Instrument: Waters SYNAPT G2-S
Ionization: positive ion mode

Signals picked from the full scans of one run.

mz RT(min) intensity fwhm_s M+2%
601.2990 7.55 3.1e3 30 -
635.3128 7.55 2.7e3 63 -
782.8985 7.61 7.5e3 30 -
810.9066 7.61 7.1e3 17 -
619.5654 7.61 6.7e3 26 -
707.5118 7.61 5.5e3 17 -
801.3890 7.61 5.2e3 26 -
610.3116 7.61 5.1e3 39 -
641.4438 7.61 4.8e3 22 -
722.8616 7.61 4.6e3 30 -
671.4870 7.61 4.5e3 21 -
603.3095 7.61 4.5e3 42 -
707.9321 7.61 4.2e3 30 -
608.3054 7.61 3.9e3 26 -
830.9023 7.61 3.7e3 21 -
645.3181 7.61 3.7e3 47 -
705.3608 7.61 3.6e3 30 -
713.3589 7.61 3.2e3 22 -
684.2015 7.61 3.1e3 17 -
822.4047 7.61 2.8e3 47 -
717.6183 7.61 2.8e3 42 -
705.9297 7.61 2.7e3 30 -
827.3962 7.61 2.1e3 26 -
606.3172 7.70 5.1e3 22 -
694.3517 7.70 2.9e3 39 -
699.3621 7.70 2.5e3 60 -
693.3448 7.70 2.4e3 52 -
660.3374 7.76 6.3e3 37 -
659.3363 7.76 5.9e3 30 -
798.4019 7.76 5.5e3 35 -
606.4453 7.76 4.9e3 22 -
692.9352 7.76 4.7e3 26 -
683.7724 7.76 4.6e3 22 -
684.3474 7.76 4.5e3 44 -
715.9301 7.76 4.3e3 42 -
667.3342 7.76 4.0e3 42 -
599.3063 7.76 3.9e3 30 -
691.3526 7.76 3.8e3 26 -
718.2138 7.76 3.5e3 26 -
738.3623 7.76 3.3e3 30 -
